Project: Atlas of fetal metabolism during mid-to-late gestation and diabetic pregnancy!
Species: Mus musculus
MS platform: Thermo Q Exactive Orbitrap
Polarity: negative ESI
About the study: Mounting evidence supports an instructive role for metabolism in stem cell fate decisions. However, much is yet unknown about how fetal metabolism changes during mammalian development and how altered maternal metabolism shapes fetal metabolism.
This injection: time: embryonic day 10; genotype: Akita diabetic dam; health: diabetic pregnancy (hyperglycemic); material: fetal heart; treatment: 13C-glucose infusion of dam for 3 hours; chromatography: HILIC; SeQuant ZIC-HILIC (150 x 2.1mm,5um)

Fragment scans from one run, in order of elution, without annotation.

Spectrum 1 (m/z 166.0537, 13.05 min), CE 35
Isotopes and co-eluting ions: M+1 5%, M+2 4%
mz: [166.0536, 79.9562, 80.9639]
h: [100, 35, 3]

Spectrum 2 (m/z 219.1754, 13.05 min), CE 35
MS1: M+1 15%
mz: [219.1753, 219.0908, 219.1410, 219.2195, 219.2719, 219.1501, 219.2482]
h: [100, 1, 1, 1, 1, 1, 1]

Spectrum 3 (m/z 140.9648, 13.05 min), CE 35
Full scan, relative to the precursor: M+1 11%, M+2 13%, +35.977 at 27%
mz: [74.9926, 117.0398]
h: [100, 2]

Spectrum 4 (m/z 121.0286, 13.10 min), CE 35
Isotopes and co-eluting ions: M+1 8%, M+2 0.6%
mz: [121.0285, 94.9919, 93.0334]
h: [100, 48, 7]

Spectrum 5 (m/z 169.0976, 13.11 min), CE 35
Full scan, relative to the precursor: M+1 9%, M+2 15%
mz: [169.0977, 125.0962, 150.9377, 87.0351, 59.9109, 61.0636]
h: [100, 14, 13, 8, 8, 8]

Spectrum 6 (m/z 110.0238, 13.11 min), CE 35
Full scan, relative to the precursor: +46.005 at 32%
mz: [65.3284, 58.0999, 53.6115]
h: [100, 79, 78]

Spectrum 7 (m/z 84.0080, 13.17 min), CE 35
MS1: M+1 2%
mz: [79.0744, 72.4451, 69.3897, 53.5616]
h: [100, 96, 91, 89]

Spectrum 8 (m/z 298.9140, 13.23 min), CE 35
mz: [280.9033, 214.9131, 298.9135, 232.9239, 280.9346, 170.1415]
h: [100, 19, 17, 11, 5, 3]

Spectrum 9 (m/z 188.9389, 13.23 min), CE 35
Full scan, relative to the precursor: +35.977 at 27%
mz: [188.9388, 56.9946, 148.9611, 114.9640, 160.9987, 59.9840, 162.9598, 74.9925, 71.9816, 57.0794]
h: [100, 64, 30, 14, 12, 9, 5, 5, 4, 4]

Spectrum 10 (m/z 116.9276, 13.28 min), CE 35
mz: [116.9275, 60.9919, 99.9247, 73.0283, 74.9926, 72.9686, 90.9701, 59.0126, 71.9896]
h: [100, 26, 17, 13, 12, 9, 2, 1, 1]

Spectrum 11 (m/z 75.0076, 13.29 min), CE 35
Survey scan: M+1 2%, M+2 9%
mz: [75.0075, 72.9919, 55.6817]
h: [100, 5, 2]

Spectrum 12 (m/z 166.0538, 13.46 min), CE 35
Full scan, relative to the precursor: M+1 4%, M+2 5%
mz: [166.0536, 79.9562, 80.9641, 122.0317]
h: [100, 32, 3, 1]

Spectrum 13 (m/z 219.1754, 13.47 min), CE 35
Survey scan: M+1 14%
mz: [219.1754, 219.0910, 219.2093, 219.2718, 219.1326, 219.2214, 219.2482]
h: [100, 1, 1, 1, 1, 1, 1]

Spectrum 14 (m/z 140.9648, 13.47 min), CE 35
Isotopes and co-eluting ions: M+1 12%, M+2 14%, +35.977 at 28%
mz: [74.9926, 140.9648, 117.0398]
h: [100, 3, 2]

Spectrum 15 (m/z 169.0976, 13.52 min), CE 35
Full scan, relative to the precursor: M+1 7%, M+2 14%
mz: [169.0981, 125.0965, 150.9377, 110.9844, 89.0554]
h: [100, 24, 14, 14, 11]

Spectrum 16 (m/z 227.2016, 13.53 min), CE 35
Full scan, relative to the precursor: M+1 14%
mz: [227.2015, 79.6102, 111.8345, 219.0262, 74.8271, 93.7277, 62.2441]
h: [100, 5, 5, 4, 4, 4, 4]

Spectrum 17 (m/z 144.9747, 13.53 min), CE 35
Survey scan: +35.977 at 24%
mz: [56.9946, 100.9845, 101.0596, 83.0490, 60.9919, 100.9247]
h: [100, 18, 14, 13, 10, 7]

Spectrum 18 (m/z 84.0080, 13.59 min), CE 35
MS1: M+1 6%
mz: [71.1566, 59.1690, 73.5564, 70.9422, 55.2600, 52.8123]
h: [100, 87, 85, 77, 73, 65]

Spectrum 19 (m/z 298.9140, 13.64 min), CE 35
mz: [280.9036, 214.9138, 298.9139, 232.9235, 166.0529]
h: [100, 18, 16, 6, 3]

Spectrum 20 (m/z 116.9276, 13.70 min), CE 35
mz: [116.9275, 60.9919, 99.9247, 73.0284, 74.9926, 72.9685, 90.9703, 59.0126, 98.9284, 69.9268]
h: [100, 28, 18, 14, 14, 13, 3, 2, 1, 1]

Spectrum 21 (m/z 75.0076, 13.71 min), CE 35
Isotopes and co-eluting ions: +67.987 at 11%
mz: [75.0076, 72.9920, 73.0284, 68.5331, 72.8467, 68.1284]
h: [100, 6, 2, 2, 2, 2]

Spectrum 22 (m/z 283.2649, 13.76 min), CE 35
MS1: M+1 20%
mz: [283.2647, 78.9577]
h: [100, 8]

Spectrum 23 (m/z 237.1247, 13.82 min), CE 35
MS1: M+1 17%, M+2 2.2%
mz: [237.1245, 166.0538, 193.1343, 218.9104, 78.9577, 59.0126, 200.8994, 119.9090]
h: [100, 32, 16, 7, 6, 4, 4, 3]

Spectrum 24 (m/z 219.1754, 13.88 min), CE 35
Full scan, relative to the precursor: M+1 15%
mz: [219.1753, 219.2599, 219.0795, 219.1318, 219.1033]
h: [100, 1, 1, 1, 1]

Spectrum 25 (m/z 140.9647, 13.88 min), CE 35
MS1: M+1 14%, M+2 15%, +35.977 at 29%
mz: [74.9926, 117.0396, 56.9946]
h: [100, 2, 2]

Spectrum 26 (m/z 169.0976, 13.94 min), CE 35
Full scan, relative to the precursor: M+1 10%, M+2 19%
mz: [169.0982, 71.0129, 125.0965, 76.8875, 55.0176]
h: [100, 11, 8, 6, 6]

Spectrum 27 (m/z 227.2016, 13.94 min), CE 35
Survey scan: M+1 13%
mz: [227.2017, 215.4284, 151.2923, 69.1875, 120.1835, 69.4853]
h: [100, 6, 5, 5, 5, 5]

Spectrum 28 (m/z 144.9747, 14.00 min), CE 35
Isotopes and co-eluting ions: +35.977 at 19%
mz: [56.9946, 100.9845, 101.0597, 60.9919, 83.0490, 99.0418, 97.9993, 60.0142, 108.0926, 119.8526, 59.0128]
h: [100, 18, 16, 13, 11, 10, 5, 5, 5, 5, 4]

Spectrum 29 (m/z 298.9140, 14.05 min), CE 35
mz: [280.9036, 214.9137, 78.9580, 298.9146, 280.8736, 232.9243, 288.0959, 87.9411]
h: [100, 21, 18, 15, 7, 5, 4, 4]

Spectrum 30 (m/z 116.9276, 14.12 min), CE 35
mz: [116.9275, 60.9919, 99.9247, 74.9926, 72.9685, 73.0282, 90.9701, 59.0126, 98.9286, 106.0303, 58.9578]
h: [100, 36, 19, 17, 13, 13, 3, 2, 2, 1, 1]

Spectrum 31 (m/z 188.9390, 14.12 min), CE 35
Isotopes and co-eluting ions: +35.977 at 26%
mz: [188.9389, 56.9946, 148.9611, 114.9635, 59.9842, 162.9592, 105.0795, 99.0416, 104.0827, 63.0733]
h: [100, 75, 23, 18, 10, 4, 3, 3, 3, 3]

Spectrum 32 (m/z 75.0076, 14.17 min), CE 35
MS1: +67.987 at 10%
mz: [75.0076, 72.9920]
h: [100, 6]

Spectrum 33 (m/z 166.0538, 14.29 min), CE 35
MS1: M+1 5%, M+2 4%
mz: [166.0536, 79.9562, 80.9641]
h: [100, 32, 3]

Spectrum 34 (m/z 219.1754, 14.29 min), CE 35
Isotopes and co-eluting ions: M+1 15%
mz: [219.1754, 78.9579]
h: [100, 1]

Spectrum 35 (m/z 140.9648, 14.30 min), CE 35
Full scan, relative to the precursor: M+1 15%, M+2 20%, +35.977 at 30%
mz: [74.9927, 140.9645, 56.9945, 117.0394]
h: [100, 4, 3, 2]

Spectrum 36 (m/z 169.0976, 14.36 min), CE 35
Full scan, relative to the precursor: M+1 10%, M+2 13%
mz: [169.0977, 125.0960, 60.9819, 92.0005]
h: [100, 19, 7, 6]

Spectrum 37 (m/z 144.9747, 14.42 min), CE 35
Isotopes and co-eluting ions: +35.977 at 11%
mz: [56.9946, 100.9845, 101.0595, 60.9918, 83.0490, 99.0416, 83.9857, 112.9847]
h: [100, 16, 12, 12, 9, 7, 4, 4]

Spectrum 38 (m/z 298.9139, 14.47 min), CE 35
mz: [280.9034, 214.9142, 298.9132, 232.9246, 78.9578, 116.0488, 71.8925, 136.0039, 55.9109]
h: [100, 18, 17, 10, 10, 4, 4, 4, 3]

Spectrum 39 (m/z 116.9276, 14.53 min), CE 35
mz: [116.9276, 60.9919, 99.9247, 72.9686, 73.0284, 74.9926, 59.0126, 90.9702, 77.9099, 87.0830, 66.9165]
h: [100, 20, 17, 9, 9, 8, 1, 1, 1, 1, 1]

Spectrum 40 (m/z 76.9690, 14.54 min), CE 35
mz: [76.9689, 59.9839, 60.1558, 71.7875]
h: [100, 2, 1, 1]

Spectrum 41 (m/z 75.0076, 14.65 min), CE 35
mz: [75.0076, 72.9919, 61.4371, 67.0157]
h: [100, 6, 2, 1]

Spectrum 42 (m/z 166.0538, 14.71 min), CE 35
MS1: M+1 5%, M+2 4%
mz: [166.0536, 79.9561, 80.9640, 122.0322]
h: [100, 34, 2, 1]

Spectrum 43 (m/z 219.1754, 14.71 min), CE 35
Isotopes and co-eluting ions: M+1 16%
mz: [219.1754, 219.0940, 219.2688, 219.1403, 219.2209, 219.2470]
h: [100, 1, 1, 1, 1, 1]

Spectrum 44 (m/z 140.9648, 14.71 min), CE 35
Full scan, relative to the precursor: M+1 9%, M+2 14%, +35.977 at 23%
mz: [74.9926, 117.0396, 56.9946]
h: [100, 3, 2]

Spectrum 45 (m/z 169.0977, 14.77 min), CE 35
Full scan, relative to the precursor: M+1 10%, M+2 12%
mz: [169.0976, 125.0961, 150.9372, 71.0126, 56.0332]
h: [100, 20, 9, 8, 5]

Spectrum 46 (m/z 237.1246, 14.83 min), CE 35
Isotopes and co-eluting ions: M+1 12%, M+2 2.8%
mz: [237.1246, 166.0540, 193.1341, 218.9098, 59.0126, 78.9579, 113.0872, 86.9752, 64.8823]
h: [100, 24, 17, 9, 7, 5, 4, 3, 3]

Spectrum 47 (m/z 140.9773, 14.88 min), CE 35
mz: [74.9926, 117.0397, 56.9948]
h: [100, 4, 3]

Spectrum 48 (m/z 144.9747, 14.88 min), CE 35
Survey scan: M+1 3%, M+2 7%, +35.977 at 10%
mz: [56.9946, 100.9845, 60.9919, 99.0413, 83.0488, 101.0597, 70.9491]
h: [100, 14, 13, 10, 5, 5, 3]

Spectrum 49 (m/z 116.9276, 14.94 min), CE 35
mz: [116.9275, 60.9919, 72.9686, 73.0283, 74.9925, 99.9248, 90.9702, 59.0125, 57.0571]
h: [100, 70, 28, 22, 19, 18, 5, 2, 2]

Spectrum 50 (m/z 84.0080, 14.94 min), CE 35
mz: [75.8709, 58.8807, 81.1978, 52.2920]
h: [100, 82, 81, 78]

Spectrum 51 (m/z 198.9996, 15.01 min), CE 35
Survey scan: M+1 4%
mz: [128.9959, 68.9946, 58.9927, 146.9867, 154.9590, 176.9421, 90.9705, 132.9835, 78.9580]
h: [100, 26, 21, 14, 6, 4, 4, 2, 2]

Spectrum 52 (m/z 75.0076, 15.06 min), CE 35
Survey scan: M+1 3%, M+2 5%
mz: [75.0076, 72.9920, 53.8915, 51.9134, 55.4373]
h: [100, 5, 1, 1, 1]

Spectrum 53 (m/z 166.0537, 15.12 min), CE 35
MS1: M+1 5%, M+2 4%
mz: [166.0537, 79.9562, 80.9642]
h: [100, 34, 3]

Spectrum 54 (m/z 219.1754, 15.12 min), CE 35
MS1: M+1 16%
mz: [219.1755, 219.2100, 219.2568, 219.0819, 219.1311]
h: [100, 1, 1, 1, 1]

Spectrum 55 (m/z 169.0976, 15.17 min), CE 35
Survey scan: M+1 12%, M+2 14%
mz: [169.0976, 125.0966, 167.1483, 140.9492, 60.9749]
h: [100, 15, 8, 7, 5]

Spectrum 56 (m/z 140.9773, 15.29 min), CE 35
mz: [74.9926, 56.9947, 60.9919, 140.9777, 117.0400, 122.9669]
h: [100, 7, 3, 2, 2, 2]

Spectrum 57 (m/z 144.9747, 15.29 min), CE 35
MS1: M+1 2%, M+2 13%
mz: [56.9946, 100.9844, 60.9920, 99.0416, 101.0595]
h: [100, 22, 12, 8, 3]

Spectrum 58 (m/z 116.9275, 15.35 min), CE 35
mz: [116.9275, 60.9919, 72.9685, 99.9248, 73.0283, 74.9927, 90.9701, 79.1002, 96.8968]
h: [100, 72, 25, 20, 15, 13, 2, 2, 2]

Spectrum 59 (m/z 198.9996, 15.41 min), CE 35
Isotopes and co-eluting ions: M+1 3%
mz: [128.9960, 68.9946, 58.9927, 146.9867, 154.9595, 130.9917, 129.0327]
h: [100, 27, 21, 14, 4, 3, 2]

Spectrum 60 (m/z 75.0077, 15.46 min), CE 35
mz: [75.0076, 72.9919, 73.0283, 51.7885, 55.3738]
h: [100, 5, 2, 2, 2]

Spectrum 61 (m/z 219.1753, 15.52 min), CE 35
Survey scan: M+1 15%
mz: [219.1754, 219.2612, 219.2200, 219.0789, 219.1016]
h: [100, 1, 1, 1, 1]

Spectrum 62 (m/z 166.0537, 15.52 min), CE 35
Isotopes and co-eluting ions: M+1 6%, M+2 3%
mz: [166.0536, 79.9562, 80.9640, 122.0322]
h: [100, 34, 3, 1]

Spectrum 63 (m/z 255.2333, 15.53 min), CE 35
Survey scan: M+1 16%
mz: [255.2332, 65.0613]
h: [100, 1]

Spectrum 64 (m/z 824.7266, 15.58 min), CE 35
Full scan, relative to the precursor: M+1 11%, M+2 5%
mz: [612.8003, 516.1516, 400.8669, 68.0872, 86.0601]
h: [100, 27, 27, 21, 19]

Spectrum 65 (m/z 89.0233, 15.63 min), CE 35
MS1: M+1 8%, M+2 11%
mz: [89.0233, 73.0105, 71.0126, 59.0126]
h: [100, 6, 4, 3]

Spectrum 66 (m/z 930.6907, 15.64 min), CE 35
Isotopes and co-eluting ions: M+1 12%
mz: [718.7592, 612.7975, 735.9940, 236.1141, 783.7246, 223.8849]
h: [100, 50, 33, 30, 29, 28]

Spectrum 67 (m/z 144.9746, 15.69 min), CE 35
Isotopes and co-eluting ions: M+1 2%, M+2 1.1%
mz: [56.9946, 100.9845, 60.9919, 99.0416]
h: [100, 19, 15, 3]

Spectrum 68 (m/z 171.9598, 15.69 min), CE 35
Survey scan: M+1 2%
mz: [65.9949, 91.2458, 132.5813, 63.0236, 79.6214]
h: [100, 22, 10, 9, 8]

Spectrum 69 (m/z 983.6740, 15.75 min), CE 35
mz: [396.1227, 964.6108, 230.8124, 318.9384, 219.2213, 318.6778, 262.7594, 235.2222, 196.0455]
h: [100, 93, 86, 84, 81, 79, 78, 76, 75]

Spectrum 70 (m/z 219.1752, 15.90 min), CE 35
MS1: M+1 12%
mz: [219.1754, 219.1406, 219.2556, 219.2200, 219.0831]
h: [100, 1, 1, 1, 1]

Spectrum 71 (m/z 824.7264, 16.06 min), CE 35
mz: [612.7981, 727.4255, 330.7723, 642.5703, 193.0820, 120.1482, 57.9577]
h: [100, 56, 52, 47, 44, 44, 34]

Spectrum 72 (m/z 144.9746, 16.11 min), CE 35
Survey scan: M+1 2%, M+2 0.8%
mz: [56.9946, 100.9846, 60.9919, 99.0416]
h: [100, 20, 14, 3]

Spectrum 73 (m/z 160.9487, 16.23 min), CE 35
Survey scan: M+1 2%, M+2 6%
mz: [60.9919, 72.9686, 116.9586, 120.9714]
h: [100, 66, 13, 2]

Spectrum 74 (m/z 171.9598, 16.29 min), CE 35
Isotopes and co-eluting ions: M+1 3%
mz: [65.9950, 87.8354, 67.0335, 57.5249, 73.8013, 74.5400, 50.4824]
h: [100, 19, 18, 18, 17, 16, 14]

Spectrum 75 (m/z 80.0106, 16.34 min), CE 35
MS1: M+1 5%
mz: [70.4182, 77.3954]
h: [100, 84]

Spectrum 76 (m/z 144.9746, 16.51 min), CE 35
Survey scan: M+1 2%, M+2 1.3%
mz: [56.9946, 100.9845, 60.9919, 99.0418]
h: [100, 20, 13, 3]

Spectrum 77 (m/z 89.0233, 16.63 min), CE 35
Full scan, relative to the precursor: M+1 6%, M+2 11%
mz: [89.0233, 73.0104, 71.0128, 58.9441]
h: [100, 6, 4, 3]

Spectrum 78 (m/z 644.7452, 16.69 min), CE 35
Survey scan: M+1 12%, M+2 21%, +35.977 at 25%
mz: [400.8680, 416.8390, 504.3030, 465.8064, 384.8961, 206.9805, 182.1323, 304.3121, 375.7108, 60.9918, 176.8363, 354.8672, 341.0946, 137.1578]
h: [100, 52, 43, 40, 36, 35, 34, 34, 34, 32, 32, 32, 31, 27]

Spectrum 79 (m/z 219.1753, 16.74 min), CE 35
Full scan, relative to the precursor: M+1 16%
mz: [219.1754, 219.0919, 219.2093, 219.1321, 219.2494, 219.2013, 219.1393]
h: [100, 1, 1, 1, 1, 1, 1]

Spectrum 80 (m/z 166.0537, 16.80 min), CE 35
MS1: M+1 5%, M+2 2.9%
mz: [166.0536, 79.9562, 80.9638, 122.0320]
h: [100, 33, 3, 1]

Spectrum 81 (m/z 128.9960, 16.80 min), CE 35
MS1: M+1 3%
mz: [128.9959, 58.9927, 68.9946, 85.0284, 60.9174, 65.9147, 57.0333, 105.9818, 65.9255]
h: [100, 78, 71, 6, 2, 2, 2, 2, 2]

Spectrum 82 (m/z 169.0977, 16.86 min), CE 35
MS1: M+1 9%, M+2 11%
mz: [169.0974, 71.0127, 125.0968]
h: [100, 8, 8]

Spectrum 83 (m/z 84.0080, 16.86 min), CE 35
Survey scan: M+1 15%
mz: [67.9776, 60.9917, 67.0448, 63.0840, 72.0646]
h: [100, 93, 86, 85, 84]

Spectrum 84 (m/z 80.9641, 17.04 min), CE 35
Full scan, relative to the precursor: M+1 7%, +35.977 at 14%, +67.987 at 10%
mz: [80.9640, 65.8894]
h: [100, 3]

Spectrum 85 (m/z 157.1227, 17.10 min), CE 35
mz: [157.1227, 90.9702, 74.9926, 113.0596, 90.9474, 60.9917, 144.1061, 56.9944, 66.0516]
h: [100, 92, 48, 5, 3, 3, 2, 2, 2]

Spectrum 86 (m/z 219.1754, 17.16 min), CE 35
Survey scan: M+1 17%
mz: [219.1753, 94.9919]
h: [100, 1]

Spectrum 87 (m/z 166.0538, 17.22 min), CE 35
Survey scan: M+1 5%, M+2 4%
mz: [166.0536, 79.9561, 80.9640]
h: [100, 35, 3]

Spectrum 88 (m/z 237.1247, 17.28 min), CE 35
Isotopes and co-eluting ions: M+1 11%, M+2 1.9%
mz: [237.1244, 166.0537, 193.1347, 59.0127, 210.9397, 203.9276, 178.8560, 157.8152, 78.9584, 52.0161]
h: [100, 19, 15, 7, 5, 4, 4, 4, 4, 3]

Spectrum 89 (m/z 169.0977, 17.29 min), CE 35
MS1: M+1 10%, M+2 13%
mz: [169.0976, 125.0966, 71.0125, 122.0303, 52.0727]
h: [100, 15, 7, 5, 4]

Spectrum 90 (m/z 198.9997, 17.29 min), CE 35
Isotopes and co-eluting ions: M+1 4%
mz: [128.9959, 68.9946, 58.9927, 146.9867, 154.9596, 60.9919]
h: [100, 25, 22, 14, 7, 4]

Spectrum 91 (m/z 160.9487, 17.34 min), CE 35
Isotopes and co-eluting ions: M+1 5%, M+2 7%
mz: [60.9919, 72.9686, 120.9714, 116.9586, 94.9919, 94.9632, 56.0864]
h: [100, 70, 65, 17, 9, 8, 2]
